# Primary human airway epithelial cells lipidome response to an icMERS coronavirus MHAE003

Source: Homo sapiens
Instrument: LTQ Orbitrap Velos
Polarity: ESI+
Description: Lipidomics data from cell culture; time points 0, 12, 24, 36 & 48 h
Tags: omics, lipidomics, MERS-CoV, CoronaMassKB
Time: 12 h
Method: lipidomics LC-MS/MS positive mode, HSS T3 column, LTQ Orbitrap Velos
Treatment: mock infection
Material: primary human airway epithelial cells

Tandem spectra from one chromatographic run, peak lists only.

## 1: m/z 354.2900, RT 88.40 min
103.094  100; 175.141  78; 337.342  47; 118.130  40; 267.132  3; 119.121  2
295.355  2; 326.398  2; 269.132  2; 297.220  1; 296.360  1; 312.332  1
335.233  1

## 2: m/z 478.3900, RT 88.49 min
419.853  100; 322.915  34; 360.839  29; 418.856  14; 304.904  14; 263.902  4
437.862  3; 281.913  3; 359.845  3; 394.844  3; 109.101  3; 102.128  2
167.993  2; 436.852  2; 155.172  1; 95.086  1; 275.902  1; 461.219  1
170.985  1; 417.049  1; 349.754  1; 258.741  1; 188.962  1; 99.872  1

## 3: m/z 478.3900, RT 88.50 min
460.482  100; 461.414  61; 393.259  37; 418.267  33; 420.215  28; 419.262  25
361.003  23; 462.138  13; 391.414  12; 421.331  11; 436.460  10; 434.495  10
394.242  8; 443.529  7; 362.358  7; 349.415  6; 415.392  6; 397.372  6
371.180  6; 469.926  5; 320.297  5; 305.280  5; 374.326  5; 437.408  4
450.721  4; 300.218  4; 347.378  4; 416.687  4

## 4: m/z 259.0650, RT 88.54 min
162.156  100; 241.192  88; 185.100  80; 199.174  49; 202.246  36; 229.205  32
242.079  31; 200.155  28; 203.176  25; 228.264  14; 185.818  12; 201.045  11
188.987  10; 223.214  7; 215.229  6; 141.187  5; 145.161  5; 142.983  4
129.105  4; 181.101  3; 197.169  3; 227.245  3; 144.004  3; 177.796  3
155.155  3; 162.840  3; 214.239  2; 140.041  2

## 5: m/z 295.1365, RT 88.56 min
239.178  100; 276.346  40; 151.144  23; 135.083  20; 263.249  20; 198.253  18
179.069  17; 125.134  13; 149.151  12; 153.930  11; 183.933  10

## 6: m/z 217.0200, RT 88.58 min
157.184  100; 158.045  65; 176.078  45; 173.204  44; 161.146  30; 155.127  30
175.179  26; 200.196  24; 147.114  11; 182.071  10; 159.164  8; 143.001  7
189.007  7; 181.128  6; 109.148  6; 202.233  5; 95.091  4; 190.077  4
176.877  3; 138.113  3; 90.121  2; 172.200  2; 112.116  2; 129.091  2
169.219  2; 209.967  1

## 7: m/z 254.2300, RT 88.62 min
196.190  100; 138.166  54; 197.172  45; 237.267  43; 182.189  37; 178.210  26
181.205  25; 139.132  24; 179.167  24; 212.240  22; 154.196  15; 155.186  9
140.101  8; 114.150  4; 98.133  4; 169.149  4; 198.081  3; 226.277  2
84.116  2; 166.143  2; 183.011  2; 137.183  2; 134.955  1; 222.271  1
238.230  1; 151.200  1; 227.181  1

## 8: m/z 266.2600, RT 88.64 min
167.176  100; 166.209  70; 248.293  28; 152.197  28; 140.131  17; 151.185  15
181.116  14; 168.000  10; 169.082  10; 210.029  7; 223.254  6; 99.126  6
195.249  5; 206.210  4; 224.131  4; 193.185  4; 155.131  4; 221.268  2
196.030  2; 231.282  2; 124.106  2; 191.247  2; 182.215  2; 133.177  1

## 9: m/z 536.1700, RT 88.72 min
299.062  100; 476.870  77; 281.051  54; 415.037  53; 149.045  38; 417.857  32
359.029  17; 167.055  15; 344.976  12; 503.107  11; 320.919  11; 223.064  9
451.862  9; 221.084  9; 476.758  8; 341.018  7; 434.861  6; 302.908  6
239.095  6; 358.845  6; 322.914  5; 433.851  3; 304.903  3; 392.852  3
297.084  3; 494.881  3; 225.042  2; 494.769  2

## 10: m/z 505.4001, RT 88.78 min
487.556  100; 445.358  34; 488.586  28; 497.280  25; 417.479  19; 283.318  16
461.770  14; 421.029  13; 447.401  13; 420.328  12; 281.332  12; 470.576  11
463.506  10; 351.419  8; 389.268  7; 448.724  7; 343.355  7; 335.391  7
333.385  6; 355.833  6; 404.212  6; 416.351  5; 151.140  5; 477.729  5
446.543  5; 251.140  5; 413.721  5; 460.496  4

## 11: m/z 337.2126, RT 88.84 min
319.324  100; 320.297  17; 179.155  13; 251.299  10; 279.168  10; 293.175  8
309.294  7; 291.351  5; 252.095  5; 203.144  4; 183.212  4; 253.147  3
321.144  3; 305.355  3; 124.915  3; 247.842  3; 197.183  3; 233.224  3
147.121  3; 266.219  2; 207.110  2; 254.109  2; 269.757  2

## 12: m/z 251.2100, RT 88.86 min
233.273  100; 194.242  77; 179.203  66; 139.150  36; 124.160  28; 191.150  26
205.217  15; 175.135  14; 138.166  14; 223.285  11; 132.175  9; 208.146  6
166.151  5; 108.076  4; 176.217  3; 163.198  3; 111.081  2; 118.152  2
168.186  2; 165.153  2

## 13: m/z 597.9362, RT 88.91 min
581.609  100; 580.604  93; 579.644  75; 513.370  70; 538.626  49; 537.800  40
539.618  31; 540.508  22; 512.166  19; 554.370  18; 486.821  12; 562.706  12
553.688  11; 454.448  11; 479.552  10; 556.288  10; 497.407  10; 450.476  10
453.519  9; 514.603  9; 469.433  9; 409.293  8; 544.735  8; 524.605  8
482.308  8; 552.644  6; 341.302  6; 317.376  6

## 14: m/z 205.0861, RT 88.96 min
162.981  100; 149.143  42; 147.099  22; 164.080  21; 148.172  8; 188.236  8
104.991  7; 145.999  5; 121.127  5; 111.114  4; 113.098  2

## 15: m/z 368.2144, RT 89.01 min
132.141  100; 132.825  10; 351.419  8; 310.340  5; 308.324  4; 324.260  3
326.333  2; 333.391  2; 359.957  2; 282.970  1; 309.307  1

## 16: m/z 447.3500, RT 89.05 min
289.221  100; 431.273  85; 141.134  65; 429.460  32; 307.374  29; 430.454  13
288.100  12; 387.346  8; 235.257  8; 343.210  7; 362.249  6; 389.463  4
149.046  4; 405.397  3; 363.244  3; 403.314  3; 329.812  3; 303.278  2
359.790  2; 347.365  2; 412.416  2; 139.111  2; 375.853  2; 335.372  2
354.693  2; 285.932  2; 285.227  2; 290.051  2

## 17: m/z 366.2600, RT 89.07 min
348.355  100; 349.417  50; 306.260  25; 282.160  24; 279.267  18; 320.292  16
307.282  15; 293.935  11; 323.356  10; 235.205  10; 278.277  7; 267.238  7
128.147  7; 322.285  7; 321.207  7; 281.317  7; 266.332  6; 248.313  6
252.270  6; 332.337  5; 217.798  5; 284.314  5; 336.095  4; 183.214  4
274.345  4; 232.269  4; 224.074  4; 264.748  4

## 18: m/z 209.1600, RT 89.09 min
191.131  100; 149.112  66; 167.144  29; 152.153  27; 181.166  8; 138.010  5
124.155  3; 139.056  3; 193.199  2; 188.897  2; 123.156  2; 167.879  2
182.780  1

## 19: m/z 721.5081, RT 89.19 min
704.002  100; 703.205  83; 184.132  69; 597.727  66; 595.585  64; 636.378  63
660.952  48; 663.659  48; 704.999  45; 580.854  40; 679.557  37; 661.792  32
677.664  24; 537.875  22; 649.587  22; 637.175  21; 604.010  21; 578.492  19
623.939  19; 685.793  19; 639.232  19; 465.997  18; 684.946  18; 550.327  18
665.492  15; 662.679  15; 633.799  14; 573.745  14

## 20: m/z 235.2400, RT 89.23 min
178.225  100; 217.232  82; 193.155  80; 132.157  50; 153.194  45; 218.210  37
175.215  21; 179.087  21; 152.086  18; 132.995  9; 193.995  8; 176.066  6
109.033  6; 150.812  5; 135.137  4; 149.104  4; 94.864  4; 157.189  3
182.183  3; 200.180  2; 220.027  2; 122.162  2; 215.191  1; 153.962  1
163.857  1

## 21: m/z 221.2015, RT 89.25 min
138.162  100; 164.199  64; 203.181  54; 161.184  23; 179.139  13; 122.085  13
204.159  13; 165.080  11; 103.998  10; 162.152  10; 175.203  9; 137.142  8
136.117  6; 180.036  5; 152.199  3; 146.979  3; 146.165  3; 135.018  2
81.092  2; 133.169  2; 160.151  1; 101.069  1; 158.201  1

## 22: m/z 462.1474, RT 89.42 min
445.278  100; 377.335  6; 403.379  5; 453.742  3; 404.477  2; 373.777  2
419.380  2; 343.394  2; 402.387  2; 401.449  2; 427.450  2; 447.078  2
418.507  2; 431.933  2; 426.390  1; 335.323  1; 177.807  1; 421.061  1
300.366  1; 416.466  1; 308.352  1; 357.690  1; 290.328  1; 384.379  1

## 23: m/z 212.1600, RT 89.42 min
154.188  100; 155.177  70; 153.191  59; 194.221  46; 113.114  25; 152.134  23
114.148  16; 180.218  15; 195.235  15; 127.147  10; 86.101  9; 124.121  6
193.173  6; 96.132  6; 137.055  5; 155.916  4; 195.868  3; 157.036  3
107.987  3; 177.976  2; 94.080  2; 111.142  1

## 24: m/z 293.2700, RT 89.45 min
236.212  100; 164.143  98; 138.128  84; 124.112  74; 153.138  58; 221.201  56
178.159  56; 250.228  41; 98.096  33; 276.244  25; 140.143  23; 193.170  19
139.123  15; 179.154  13; 181.169  13; 233.202  11; 141.139  9; 140.107  8
109.101  8; 113.107  7; 275.197  7; 204.174  7; 123.117  6; 95.086  5
154.123  5; 196.181  5; 233.165  5; 194.155  5

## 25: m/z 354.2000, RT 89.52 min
103.096  100; 175.165  70; 337.369  38; 296.323  3; 294.313  3; 335.133  3
295.317  2; 174.067  2; 318.295  2; 309.371  1; 269.229  1; 312.236  1

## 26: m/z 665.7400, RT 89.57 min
665.736  100; 352.394  68; 353.397  20; 646.722  20; 647.726  13; 356.389  8
338.378  4; 357.391  2

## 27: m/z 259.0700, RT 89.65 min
241.269  100; 185.133  82; 199.148  52; 229.185  50; 242.298  41; 200.192  32
201.259  27; 157.099  20; 187.192  18; 215.219  17; 197.240  15; 216.213  13
186.065  10; 203.200  9; 218.023  8; 167.214  8; 189.082  6; 188.212  6
170.202  5; 127.169  5; 184.135  5; 211.168  4; 177.070  4; 114.028  4
169.193  4; 239.183  4; 163.192  3; 223.086  3

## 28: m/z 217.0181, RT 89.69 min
157.119  100; 158.162  50; 176.201  35; 133.158  30; 155.100  23; 111.036  11
184.038  10; 117.062  7; 144.852  7; 135.985  6; 142.089  6; 177.038  4
141.131  4; 128.160  2; 215.163  2; 201.805  1

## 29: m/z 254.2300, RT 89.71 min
197.253  100; 194.251  37; 179.224  30; 139.175  26; 152.139  25; 195.200  14
212.212  12; 211.211  9; 157.164  8; 183.008  5; 198.152  4; 169.177  3
238.046  3; 124.127  2; 233.845  2; 151.104  2; 136.168  2; 137.131  2
100.062  2

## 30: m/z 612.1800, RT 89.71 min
357.067  100; 355.070  69; 356.070  41; 285.009  40; 221.084  37; 287.006  34
149.045  34; 299.062  25; 301.058  22; 239.095  19; 286.010  18; 402.982  18
417.035  14; 420.993  14; 167.055  13; 223.080  13; 281.051  11; 283.048  11
300.063  9; 283.263  9; 222.085  9; 241.092  9; 346.972  8; 240.097  6
151.041  5; 400.985  5; 419.995  5; 416.037  5

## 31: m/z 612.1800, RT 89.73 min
357.245  100; 355.251  61; 356.248  48; 594.646  23; 595.578  15; 593.810  12
527.340  10; 579.221  10; 283.192  8; 373.289  8; 281.273  7; 554.625  7
282.324  4; 358.177  4; 221.091  4; 551.596  4; 371.091  3; 576.692  3
552.300  3; 267.093  3; 491.667  2; 417.347  2; 604.081  2; 415.256  2
566.702  2; 506.389  2; 577.884  2; 553.362  2

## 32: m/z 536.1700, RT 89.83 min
299.062  100; 476.870  67; 415.036  54; 281.051  50; 149.045  34; 417.857  27
359.028  14; 167.055  14; 503.106  11; 344.976  11; 320.919  10; 221.084  9
451.862  8; 223.063  7; 476.757  7; 341.018  6; 434.860  6; 358.844  5
322.915  5; 239.095  5; 302.908  4; 433.850  3; 392.852  3; 297.083  3
304.904  2; 494.879  2; 355.070  2; 326.967  1

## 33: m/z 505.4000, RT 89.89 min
487.591  100; 445.507  34; 488.477  30; 497.156  27; 447.466  18; 420.923  16
463.456  14; 469.796  12; 461.311  12; 446.379  11; 462.664  10; 420.011  10
417.430  8; 448.448  8; 281.176  7; 389.403  7; 361.414  7; 390.326  7
375.334  7; 449.666  6; 489.388  6; 337.934  6; 402.453  5; 382.415  5
466.222  5; 373.846  5; 311.232  5; 386.191  4

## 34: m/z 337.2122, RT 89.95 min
319.346  100; 277.242  33; 279.288  17; 320.305  17; 253.134  10; 293.258  9
179.145  7; 281.349  6; 97.127  5; 161.174  5; 137.022  4; 308.375  4
225.258  4; 320.967  4; 125.112  4; 296.120  3; 273.840  3; 191.239  3
180.090  3; 95.040  3; 233.195  2; 227.254  2; 252.143  2; 157.192  2
262.303  2; 275.195  2

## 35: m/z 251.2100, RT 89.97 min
194.243  100; 234.292  65; 191.236  50; 139.139  47; 124.141  40; 209.251  29
175.223  19; 117.116  19; 195.145  18; 215.271  15; 123.113  13; 169.220  11
181.214  10; 205.254  9; 152.192  8; 132.152  8; 109.148  5; 125.074  5
110.941  4; 166.177  4; 114.126  3; 151.128  3; 147.097  3; 159.209  3

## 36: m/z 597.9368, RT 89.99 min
581.598  100; 537.687  94; 580.616  73; 579.705  64; 513.291  57; 539.433  47
562.581  27; 540.516  25; 538.492  20; 428.249  19; 521.702  18; 497.163  17
554.442  17; 590.169  12; 535.634  12; 491.485  11; 410.419  11; 409.497  11
239.770  10; 465.544  10; 267.328  10; 545.993  9; 440.265  9; 563.637  9
382.281  9; 343.411  9; 380.262  9; 553.576  9

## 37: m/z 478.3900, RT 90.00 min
419.852  100; 322.915  32; 360.838  31; 418.856  14; 304.903  13; 263.901  4
167.993  3; 359.843  3; 437.864  2; 436.859  2; 394.842  2; 102.128  2
281.913  2; 451.082  1; 469.846  1; 377.850  1; 297.924  1; 107.127  1
147.819  1

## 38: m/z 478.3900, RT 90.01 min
461.454  100; 420.166  64; 419.220  60; 418.346  47; 421.309  29; 393.242  26
437.113  26; 361.080  23; 434.486  22; 357.251  19; 392.462  19; 415.469  18
394.138  18; 435.752  16; 405.754  16; 359.924  16; 390.822  15; 442.870  13
362.232  12; 469.912  12; 347.403  11; 416.855  11; 446.544  10; 403.440  9
336.198  9; 424.417  9; 294.893  9; 376.422  9
